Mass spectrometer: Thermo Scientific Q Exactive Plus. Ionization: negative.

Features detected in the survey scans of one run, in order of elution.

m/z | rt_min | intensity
494.230 | 11.98 | 1.3e5
84.991 | 11.98 | 1.1e5
164.836 | 11.98 | 9.7e4
417.182 | 11.98 | 8.8e4
327.218 | 11.99 | 5.8e5
304.192 | 11.99 | 1.9e5
563.268 | 11.99 | 1.3e5
458.284 | 11.99 | 1.0e5
351.218 | 11.99 | 9.0e4
441.286 | 12.00 | 7.3e5
451.216 | 12.00 | 6.8e5
475.268 | 12.00 | 4.4e5
481.317 | 12.00 | 3.8e5
492.296 | 12.00 | 3.4e5
314.176 | 12.00 | 2.6e5
470.275 | 12.00 | 2.3e5
483.242 | 12.00 | 2.1e5
315.181 | 12.00 | 2.1e5
294.619 | 12.00 | 2.0e5
553.211 | 12.00 | 1.8e5
541.320 | 12.00 | 1.6e5
482.284 | 12.00 | 9.7e4
553.338 | 12.02 | 3.8e5
461.290 | 12.02 | 3.0e5
523.310 | 12.02 | 2.2e5
619.278 | 12.02 | 1.3e5
435.239 | 12.02 | 1.3e5
535.273 | 12.02 | 1.2e5
355.213 | 12.02 | 1.2e5
545.314 | 12.02 | 1.1e5
499.237 | 12.02 | 1.0e5
531.223 | 12.03 | 6.3e5
425.200 | 12.03 | 4.0e5
405.264 | 12.03 | 3.9e5
369.228 | 12.03 | 2.0e5
393.265 | 12.03 | 1.1e5
146.966 | 12.04 | 9.3e5
557.279 | 12.04 | 4.1e5
239.060 | 12.04 | 2.8e5
383.161 | 12.04 | 2.3e5
483.254 | 12.04 | 2.2e5
361.141 | 12.04 | 1.9e5
378.286 | 12.04 | 1.4e5
479.265 | 12.04 | 1.3e5
1126.559 | 12.04 | 1.2e5
366.132 | 12.04 | 1.1e5
116.928 | 12.05 | 9.5e5
334.260 | 12.05 | 3.8e5
316.192 | 12.05 | 2.6e5
521.313 | 12.05 | 1.3e5
607.294 | 12.05 | 8.8e4
345.171 | 12.06 | 2.1e5
449.327 | 12.06 | 1.6e5
551.305 | 12.06 | 1.4e5
243.160 | 12.07 | 6.8e5
499.310 | 12.07 | 3.0e5
465.322 | 12.07 | 2.3e5
1125.555 | 12.07 | 1.9e5
331.249 | 12.08 | 1.2e5
522.343 | 12.09 | 7.1e5
543.298 | 12.09 | 3.6e5
500.323 | 12.09 | 3.6e5
551.321 | 12.09 | 2.2e5
542.291 | 12.09 | 1.4e5
417.286 | 12.10 | 1.6e5
423.239 | 12.10 | 1.2e5
509.258 | 12.11 | 5.1e5
259.191 | 12.11 | 2.4e5
383.071 | 12.11 | 2.3e5
371.114 | 12.11 | 1.3e5
185.950 | 12.11 | 1.3e5
581.240 | 12.11 | 1.1e5
325.108 | 12.11 | 1.0e5
402.286 | 12.11 | 8.7e4
565.284 | 12.12 | 5.3e5
227.129 | 12.12 | 3.5e5
300.200 | 12.12 | 2.5e5
513.289 | 12.12 | 2.3e5
367.213 | 12.12 | 2.2e5
435.275 | 12.12 | 1.9e5
213.150 | 12.12 | 1.5e5
483.254 | 12.13 | 4.6e5
451.216 | 12.14 | 6.3e5
388.249 | 12.14 | 3.6e5
459.296 | 12.14 | 3.5e5
397.259 | 12.14 | 3.0e5
427.179 | 12.14 | 1.8e5
253.145 | 12.14 | 1.6e5
316.192 | 12.15 | 2.5e5
223.134 | 12.15 | 2.5e5
463.306 | 12.15 | 2.4e5
571.294 | 12.15 | 1.4e5
538.321 | 12.15 | 8.8e4
391.180 | 12.16 | 1.9e5
255.160 | 12.16 | 9.7e4
436.318 | 12.16 | 9.1e4
469.226 | 12.17 | 2.0e5
381.228 | 12.17 | 1.7e5
391.213 | 12.17 | 1.2e5
391.285 | 12.18 | 4.4e5
